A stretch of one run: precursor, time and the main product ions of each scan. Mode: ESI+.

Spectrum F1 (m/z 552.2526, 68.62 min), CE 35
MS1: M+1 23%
534.5059	4
533.8452	5
507.3962	1
477.2676	16
423.2683	17
422.6556	5
405.2960	74
403.8499	1
372.4075	2
354.1372	2
320.3516	3
310.0840	6
279.2287	100
278.1115	2
274.1380	42
261.1498	2
243.3037	3
198.9695	5
181.0448	5
169.0641	2
164.0878	1

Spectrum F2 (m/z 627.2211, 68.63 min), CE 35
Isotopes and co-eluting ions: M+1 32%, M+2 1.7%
619.0889	3
618.4525	5
610.5507	7
609.4662	42
608.3909	26
600.2576	6
595.4627	5
593.3308	14
591.3337	14
586.7256	5
581.5015	13
580.4415	4
569.5114	5
563.3591	5
553.2741	6
536.2070	8
526.9724	8
506.2867	10
497.3192	46
493.5274	5
492.4638	17
488.7736	20
480.5351	13
479.4240	100
462.1910	5
461.0664	22
449.3846	5
443.2003	25
410.3505	4
405.4899	4
383.3607	4
365.3186	5
358.9523	4
323.0701	6
253.1614	6
218.0331	4

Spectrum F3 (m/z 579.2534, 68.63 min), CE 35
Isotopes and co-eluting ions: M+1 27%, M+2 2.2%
562.4267	100
561.5794	30
560.4576	5
544.3833	8
535.4504	5
534.3342	14
533.3237	8
519.4429	9
518.6790	5
516.2575	7
491.3785	4
451.3604	5
450.2950	24
433.3029	65
427.1251	12
415.3821	6
411.2690	19
410.2498	8
405.2552	7
404.2958	10
394.1606	6
385.2722	32
383.2431	6
381.0350	5
368.2678	12
366.2328	7
361.3347	8
356.2218	4
348.1070	8
346.2225	4
339.2615	5
300.0679	21
298.2048	6
282.0429	5
281.1550	7
236.1118	6

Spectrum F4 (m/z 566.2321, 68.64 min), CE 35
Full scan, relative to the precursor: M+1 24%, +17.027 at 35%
549.2284	2
548.3221	100
530.3251	5
528.5366	2
522.3157	79
520.4898	3
504.3200	4
501.9420	5
492.9719	1
491.2040	47
473.3835	2
463.2338	8
447.3259	8
445.2874	5
437.3645	9
436.7183	4
434.2677	4
433.2011	5
425.3382	2
420.2581	3
419.2974	71
386.2561	5
371.2173	2
358.2954	2
352.2483	1
316.2773	2
308.3243	1
306.1425	2
293.2202	2
291.2160	2
276.1783	2
274.3167	2
272.0884	4
271.0996	7
243.1666	2
241.0118	1

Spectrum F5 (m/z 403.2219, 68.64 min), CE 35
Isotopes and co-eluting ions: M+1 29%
386.2754	100
385.2949	36
375.2748	30
368.2604	22
367.2407	4
359.3593	2
358.2999	9
357.2329	10
342.3785	3
340.3132	9
339.3504	2
312.3062	2
292.2417	2
291.1166	2
287.2398	3
276.2043	3
274.2496	26
262.0742	2
257.2951	4
256.2365	1
251.2284	2
246.2260	3
234.0996	8
233.1031	1
232.0450	2
231.0934	3
225.1498	19
211.0684	29
209.1742	4
208.1422	2
196.1172	4
191.0852	4
180.1382	2
173.0631	2
164.9933	3
129.9985	5

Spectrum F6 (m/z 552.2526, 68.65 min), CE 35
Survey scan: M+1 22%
534.4996	5
533.8588	1
477.3611	14
423.2977	15
422.6634	3
405.2745	62
372.4012	1
320.1542	3
310.1386	7
279.2116	100
277.2357	2
274.1052	36
261.2531	2
243.2414	3
199.1216	6
181.0626	3
169.0691	2

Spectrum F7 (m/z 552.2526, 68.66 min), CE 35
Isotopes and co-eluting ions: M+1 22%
535.4651	2
534.2750	5
478.2874	3
477.2982	12
424.1572	3
423.1185	22
406.3240	11
405.2681	62
372.3736	2
320.3033	2
310.0329	5
280.1913	12
279.1985	100
277.0656	1
275.1620	3
274.0770	43
261.2225	2
243.2728	3
199.0683	5
180.9796	3
169.1046	1

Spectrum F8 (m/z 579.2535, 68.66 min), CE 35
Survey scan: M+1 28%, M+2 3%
562.4537	100
561.5955	31
560.6833	8
544.4247	8
535.5035	8
534.3964	13
533.5458	5
519.3379	16
516.3301	5
451.3726	4
450.2490	24
433.2973	65
427.3894	8
415.3417	9
411.1919	15
410.2189	11
405.3087	5
404.3548	9
394.3146	7
392.3219	7
386.3036	4
385.2092	35
383.3015	7
368.1766	16
366.1846	6
365.2786	4
364.1937	6
361.2170	9
356.1557	6
348.1340	8
346.2228	4
339.3569	4
300.2045	21
298.1149	4
281.1769	7
234.1799	4

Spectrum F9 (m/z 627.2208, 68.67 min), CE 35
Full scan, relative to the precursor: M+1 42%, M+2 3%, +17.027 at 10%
618.5150	8
611.6476	19
610.5880	8
609.5760	52
608.5366	52
604.0569	16
597.5225	13
592.7006	10
590.3380	10
582.4678	8
581.3486	9
580.4635	8
561.7759	14
551.4587	14
550.4127	12
541.5445	8
523.3664	17
507.1398	9
502.3403	10
497.2352	26
493.2327	7
492.4612	25
488.8904	12
480.3454	54
479.4535	100
465.8887	11
464.2996	7
461.1224	31
449.2239	10
443.3461	39
420.1490	12
384.1941	10
383.2711	9
355.2968	11
313.3087	10
277.2159	10

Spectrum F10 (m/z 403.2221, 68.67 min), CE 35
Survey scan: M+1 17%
386.2909	100
385.4025	48
375.2699	36
368.3051	26
367.4426	8
358.2895	10
357.2386	12
347.3325	3
342.4078	3
340.2847	8
312.2517	2
305.0916	2
292.2423	3
291.1357	3
287.3254	2
276.2761	3
274.1880	32
257.2708	5
256.2917	2
251.2658	3
246.2913	2
234.0977	8
233.2436	2
232.1570	3
231.1876	3
225.0921	20
213.0266	2
211.0754	32
209.1321	4
197.1553	2
196.1281	5
191.1265	6
180.1107	4
173.1635	2
165.1223	3
130.0605	7

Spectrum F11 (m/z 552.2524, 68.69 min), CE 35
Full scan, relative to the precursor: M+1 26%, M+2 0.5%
534.4590	5
533.7947	2
506.9833	1
477.3589	16
423.0790	19
405.2564	62
372.3691	2
320.3445	4
310.1754	5
279.1513	100
277.2199	1
274.1432	42
243.1692	3
199.1172	4
181.0515	3
169.1892	1

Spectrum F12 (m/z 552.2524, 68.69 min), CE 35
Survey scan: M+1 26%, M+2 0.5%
535.3743	2
534.3229	4
478.4103	3
477.2952	13
424.1531	4
423.1194	25
406.2749	12
405.2862	54
372.3447	1
320.3661	3
310.2224	5
280.2314	14
279.1894	100
277.2277	1
275.2218	3
274.1232	47
261.3163	1
256.3016	1
243.2456	2
217.1533	1
199.1379	4
181.1132	3
169.0639	1

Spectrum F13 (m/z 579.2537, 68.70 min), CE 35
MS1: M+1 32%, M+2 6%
562.4416	100
561.7815	64
560.6976	9
544.4040	17
535.6193	7
534.3102	16
533.2896	11
520.2800	6
519.3611	14
516.3583	7
450.2486	25
433.4265	85
432.7860	10
427.2270	15
415.2232	7
411.2829	28
410.2745	17
409.1333	6
405.3172	6
404.2144	16
394.2084	9
392.2932	8
387.2753	5
386.2939	5
385.2347	44
383.3041	6
368.2305	13
366.2386	8
365.2422	6
364.1987	6
361.3190	8
356.3153	8
348.1754	8
339.2177	5
300.0797	36
281.1231	15

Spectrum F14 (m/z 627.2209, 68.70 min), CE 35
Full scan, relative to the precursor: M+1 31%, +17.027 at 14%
617.8439	22
610.8388	10
609.4039	100
608.2877	43
591.5253	11
590.7698	22
585.9743	10
583.5300	25
582.5155	14
581.5267	15
568.7270	13
566.8538	30
563.0549	11
552.6990	15
550.7113	19
536.4824	18
524.2573	15
523.2232	21
504.8519	16
498.4626	20
497.2626	55
495.5838	11
493.4623	11
492.3284	13
488.4428	39
483.4052	11
480.3410	29
479.3495	97
478.1570	15
461.3519	16
459.7478	11
443.1984	32
384.3149	18
368.2636	21
367.1326	16
310.0709	11

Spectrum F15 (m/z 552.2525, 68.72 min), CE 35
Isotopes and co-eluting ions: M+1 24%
534.3836	5
533.7098	1
477.3671	14
423.0666	19
405.2892	57
372.2838	1
320.3486	4
310.2097	6
279.1628	100
278.0065	1
277.2061	2
274.1761	43
261.0878	2
243.2030	3
199.0451	5
181.0795	3
169.0818	2

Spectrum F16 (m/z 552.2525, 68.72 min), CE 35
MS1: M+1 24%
535.3064	1
534.3107	4
507.1910	1
478.4928	3
477.3004	12
424.2798	2
423.0951	22
406.3263	8
405.2814	57
372.3262	2
354.3237	1
320.2609	2
310.2420	5
280.2794	10
279.1691	100
277.0859	1
275.0619	2
274.1090	42
261.1989	2
243.1810	3
199.0615	5
181.0460	4
169.1443	1

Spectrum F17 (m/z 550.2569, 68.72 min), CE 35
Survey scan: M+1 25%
532.4296	7
531.6597	5
518.5723	1
512.5541	2
475.3741	18
421.0557	20
412.3289	1
406.2375	1
403.3706	65
372.2762	2
318.2762	2
308.1155	5
277.1536	100
275.1557	2
274.1752	40
243.1653	2
199.1738	6
179.0665	2

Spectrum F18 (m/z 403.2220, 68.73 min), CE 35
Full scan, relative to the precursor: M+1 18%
386.2796	100
385.3011	40
375.3044	32
368.3245	22
367.3277	6
359.2786	2
358.3086	12
357.3119	11
342.3013	4
340.2230	9
312.2796	2
293.2220	2
292.1434	3
291.3043	2
288.1763	1
287.0482	4
276.2861	4
275.3026	1
274.1476	28
262.1445	1
257.2023	3
251.2030	2
246.2317	2
234.1425	7
232.0710	2
231.1738	3
225.1233	17
211.0620	29
209.1527	3
197.2219	2
191.1033	4
180.1463	2
173.1210	1
165.0480	3
147.0509	2
130.0770	3

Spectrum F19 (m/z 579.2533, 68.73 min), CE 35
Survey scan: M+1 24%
562.3139	100
561.4726	30
560.3268	5
544.3621	10
534.4682	13
533.4473	6
519.3819	9
516.4261	6
450.3561	18
433.2501	66
427.2162	15
415.2471	6
411.3094	26
410.2095	14
409.2411	5
405.3851	7
404.3302	14
394.2452	7
392.2872	7
386.2988	5
385.1638	28
383.2832	4
381.2197	4
368.3288	13
367.6924	7
366.2275	6
365.1291	7
364.1701	9
356.2084	8
348.2054	4
339.1140	4
300.1735	21
298.1088	5
282.0801	4
281.1497	9
234.1671	5

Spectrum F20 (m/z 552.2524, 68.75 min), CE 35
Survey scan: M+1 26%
535.4402	1
534.3759	5
478.3788	2
477.3394	13
424.1285	3
423.1050	25
406.2880	9
405.3058	55
372.3378	2
320.3525	3
310.0650	6
280.2620	8
279.1833	100
275.1741	2
274.1024	42
261.2404	1
243.1766	3
225.2134	1
199.0270	4
180.9609	2
169.0752	2

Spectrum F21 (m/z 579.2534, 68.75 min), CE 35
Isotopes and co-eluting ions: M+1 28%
562.3558	100
561.4235	27
544.3340	12
535.4890	3
534.3944	16
533.2928	7
520.4490	3
519.3341	9
488.5029	3
451.2792	4
450.3425	21
433.3764	65
427.3242	13
415.2024	7
411.2770	21
410.2890	12
409.3862	3
405.3807	6
404.3167	10
394.0024	7
392.2205	9
386.4393	3
385.2123	33
383.3244	4
368.2642	11
366.2664	5
365.1356	6
364.0367	6
361.3212	4
356.2657	5
348.1962	5
322.0719	4
300.1948	20
282.1880	4
281.2641	12
234.1688	4

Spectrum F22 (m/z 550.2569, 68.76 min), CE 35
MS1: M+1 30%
533.3715	1
532.3805	8
531.6817	4
518.5405	1
514.4077	3
504.3010	1
485.8042	2
475.3986	16
421.2868	15
406.4722	2
403.3798	62
375.2652	1
318.3223	5
308.1266	5
277.1675	100
275.0488	1
274.0635	35
243.2537	2
199.0906	4
178.9781	2
169.1038	1

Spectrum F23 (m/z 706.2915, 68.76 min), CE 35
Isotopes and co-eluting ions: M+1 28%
696.8211	1
688.2484	100
687.4140	11
670.4272	4
646.5618	1
601.2563	7
546.5568	3
521.4127	43
503.3414	53
462.2366	4
460.2179	1
448.0879	2
412.2975	25
394.2485	1
376.3900	3
375.4493	1
364.4137	9
363.7636	2
362.4101	1
361.2482	3
343.2837	1
325.2326	14
320.3367	6
263.2342	1
227.2540	17

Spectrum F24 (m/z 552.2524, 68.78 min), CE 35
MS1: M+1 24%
534.3479	6
533.6731	2
477.2748	15
423.1100	19
405.3450	56
372.0715	2
320.3986	3
310.1329	5
279.2095	100
277.1781	2
274.0984	43
261.1703	3
243.1034	3
225.2489	2
199.0627	4
180.9746	3
169.0744	1

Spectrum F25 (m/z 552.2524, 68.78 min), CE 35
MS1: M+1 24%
535.2919	2
534.2968	5
478.3958	2
477.2909	12
424.1669	2
423.0565	28
406.3922	10
405.2535	54
372.2370	1
320.3518	2
310.1286	6
280.2930	11
279.1890	100
275.1751	4
274.0961	47
261.2083	1
243.1539	2
199.1068	5
181.0301	3
168.9998	2

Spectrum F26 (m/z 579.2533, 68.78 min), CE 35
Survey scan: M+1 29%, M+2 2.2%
562.4491	100
561.5594	37
544.3508	8
535.5213	4
534.3654	14
533.3416	6
520.4173	4
519.2455	13
516.4308	5
450.3077	20
433.2722	76
427.2618	17
415.3647	5
411.2180	23
410.2530	16
409.2034	7
405.3045	6
404.2941	11
394.2102	6
392.0792	7
386.2927	4
385.2212	35
383.1511	5
381.2019	5
368.1616	14
366.2913	8
365.0983	4
364.1874	5
348.0314	6
346.2045	4
344.0546	5
328.1968	5
300.0814	22
298.2950	4
281.0619	11
234.1930	5

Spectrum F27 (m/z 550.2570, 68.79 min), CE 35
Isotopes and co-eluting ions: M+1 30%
532.4510	8
531.4565	3
512.7285	2
504.1847	2
486.0630	1
475.3199	16
465.9468	1
421.2169	17
420.4168	3
406.0985	1
403.2641	58
318.2247	1
308.1757	5
277.1962	100
275.2563	2
274.1393	44
259.1403	2
243.0547	2
234.0021	1
233.1650	1
230.2661	1
199.1119	6
189.0402	1
179.1351	2

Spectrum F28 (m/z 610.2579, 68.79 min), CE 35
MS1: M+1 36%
592.4779	5
591.5302	4
550.3019	100
535.2949	15
534.2023	3
532.4045	3
521.8029	2
506.3237	2
488.3418	2
481.3012	5
480.5193	3
477.3450	2
475.4573	9
463.3367	36
462.4875	11
447.3743	2
421.2812	33
406.2028	16
404.1738	3
403.2906	23
393.2775	2
388.3849	4
378.0386	2
360.3849	2
320.3259	2
318.2175	8
302.2512	3
296.3327	2
294.2518	2
277.2748	4
275.3124	2
274.1204	8
256.2071	2
235.1293	4
217.2246	2
181.0939	2

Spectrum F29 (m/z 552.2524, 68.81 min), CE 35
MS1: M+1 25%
534.3969	6
477.3104	13
423.2976	15
405.2637	61
372.3593	1
320.2366	4
310.1768	4
279.1844	100
277.1703	2
274.1735	36
261.1940	2
243.1834	3
199.0812	4
181.0128	2
169.1046	1

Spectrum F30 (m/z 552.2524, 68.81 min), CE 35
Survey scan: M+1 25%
535.4267	2
534.3571	6
478.4664	5
477.2603	14
424.1573	6
423.0698	25
406.2678	16
405.3016	64
372.3254	1
354.3798	1
320.2908	2
310.1275	5
280.3072	20
279.1707	100
277.1055	1
275.2317	6
274.0983	49
261.2142	2
244.2436	2
243.1811	3
199.0913	5
180.9933	3
168.9541	1

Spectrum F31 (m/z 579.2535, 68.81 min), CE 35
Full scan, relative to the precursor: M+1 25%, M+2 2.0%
562.3530	100
561.5671	31
544.3134	10
534.3169	15
533.3965	6
520.3638	4
519.4645	9
516.3204	6
515.3759	4
450.3394	17
433.2835	67
427.2634	15
415.3761	5
411.1793	17
410.1877	15
409.2712	6
405.3159	8
404.3449	15
394.2134	7
392.2024	8
386.3185	7
385.2701	28
383.2501	4
374.2520	4
369.3127	4
368.2496	11
366.3079	6
364.2883	7
356.3563	4
348.2554	4
339.2006	5
322.2631	4
300.0693	17
298.1898	5
282.1704	4
281.1792	13

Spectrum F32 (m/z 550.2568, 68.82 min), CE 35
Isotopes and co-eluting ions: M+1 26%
541.6016	1
540.8249	2
533.3696	3
532.4571	9
531.6754	5
522.4147	2
514.3436	2
506.2486	1
504.7969	2
485.4556	2
475.3489	14
458.7369	1
434.3950	2
421.1306	23
420.3536	2
406.2749	2
403.2671	63
381.1488	1
376.3846	1
371.7145	2
318.3038	4
308.2323	5
307.2511	2
277.2567	100
274.1750	40
259.3072	2
243.2256	3
234.1634	2
233.1062	1
199.1454	6
178.9866	2
168.9697	2

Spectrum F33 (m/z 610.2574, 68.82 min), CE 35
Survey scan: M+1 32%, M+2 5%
593.3968	2
592.3938	5
591.4119	3
550.2907	100
549.3354	6
535.3912	13
534.5253	2
532.4065	3
522.4334	2
506.3766	2
481.2067	7
480.2268	2
475.3691	13
463.4376	40
462.5668	9
421.3430	31
406.3386	16
404.3010	3
403.4387	18
402.8378	5
393.2832	2
388.2660	2
375.3490	2
319.1315	2
318.3291	9
316.2854	2
310.1346	3
294.2458	1
292.2798	1
277.2513	7
275.1550	3
274.0901	9
235.1386	1
228.0803	1
217.1544	1
181.0629	4

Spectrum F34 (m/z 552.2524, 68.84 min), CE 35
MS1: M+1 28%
534.4021	4
507.1667	1
477.3083	13
423.2219	15
405.2836	60
372.3381	2
320.3011	3
310.1866	5
279.2048	100
277.2568	1
274.0848	37
261.1651	2
243.1714	2
217.1219	1
199.1044	5
181.0731	3
169.0798	2

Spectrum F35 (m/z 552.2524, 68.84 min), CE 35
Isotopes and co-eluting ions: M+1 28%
535.4501	2
534.3315	5
478.3093	4
477.3168	12
424.3062	4
423.1555	24
422.5181	2
406.3790	16
405.2807	62
372.3056	1
320.1973	3
310.0752	5
280.2524	17
279.1991	100
277.2068	1
275.1436	4
274.0834	42
261.2194	1
243.1902	2
235.0847	1
217.0960	1
199.1250	5
181.0791	2
169.1173	1

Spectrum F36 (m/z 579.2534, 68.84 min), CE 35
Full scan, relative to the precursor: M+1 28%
562.3524	100
561.5622	36
544.3433	10
543.5043	5
534.3320	19
533.3914	5
520.3445	7
519.2935	14
516.3127	5
491.1989	5
451.2910	4
450.2416	21
433.2435	75
427.1883	15
415.3073	5
411.2266	20
410.2160	12
405.3973	7
404.3738	10
394.2819	5
392.2697	9
386.3519	6
385.2084	32
374.2556	4
368.1069	16
366.2534	5
364.1445	7
356.1930	5
348.1060	5
346.1747	5
344.2946	3
339.2482	5
300.1620	20
298.0419	5
281.1179	12
234.0580	4

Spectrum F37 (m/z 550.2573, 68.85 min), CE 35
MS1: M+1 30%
541.4391	2
534.1799	1
533.3974	1
532.3162	12
531.5603	4
515.1937	1
514.4036	2
504.5759	1
485.9692	2
475.3278	13
421.1069	16
420.4394	2
406.2991	1
403.3327	68
372.4122	1
351.2961	1
318.3282	4
308.2982	4
277.1725	100
275.0958	1
274.1878	33
259.2102	1
256.2275	1
243.1714	3
199.0778	3
179.0618	3

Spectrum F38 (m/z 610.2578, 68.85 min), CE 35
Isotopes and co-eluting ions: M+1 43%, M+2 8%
592.4219	6
591.4713	3
581.1338	2
550.3220	100
549.5606	10
535.3234	18
534.6591	4
532.4059	3
522.4777	4
506.4097	3
481.1041	14
477.3749	2
475.4003	9
463.3903	54
462.5511	9
447.4183	3
421.2326	45
406.3133	17
404.2803	3
403.1953	29
393.2318	3
388.4068	2
378.1265	2
375.3000	3
320.2577	4
318.2145	13
309.9832	3
296.3321	3
294.2640	2
292.3266	3
277.2779	7
275.2018	4
274.0388	9
235.1225	3
217.0019	4
181.0573	5

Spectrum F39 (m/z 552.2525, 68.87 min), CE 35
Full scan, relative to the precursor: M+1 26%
534.3826	7
477.2907	15
423.0334	20
405.3441	58
372.3670	1
320.1136	3
310.1609	5
279.2263	100
277.2480	3
274.0956	42
261.2436	1
243.2021	3
229.1575	1
225.1114	2
199.0058	4
181.0129	2
169.1088	2

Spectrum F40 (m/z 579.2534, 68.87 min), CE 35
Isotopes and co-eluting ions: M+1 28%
562.4067	100
561.6004	38
544.2232	9
534.4326	16
533.3546	5
520.3699	5
519.3369	11
516.3348	6
498.2845	4
450.2628	27
433.2961	75
427.2445	15
415.4056	5
411.2682	22
410.1979	11
409.2846	8
405.3608	7
404.2906	14
394.3108	7
392.2985	9
386.3461	5
385.2172	33
383.2689	7
374.1367	4
369.2307	4
368.2073	15
366.1966	4
364.2993	9
356.1880	8
348.2677	5
322.2215	4
300.1283	23
298.1888	5
282.2065	5
281.1248	15
234.0514	4

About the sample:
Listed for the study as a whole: Petroselinum crispum, blank sample
MS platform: LTQ-FT (Thermo Fisher Scientific)
Sample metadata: cultivar: Paramount; treatment: cultivation shelf grown, 34S labeled; organism: Petroselinum crispum; tissue: root
Title: LC-MS analysis of parsley
Repository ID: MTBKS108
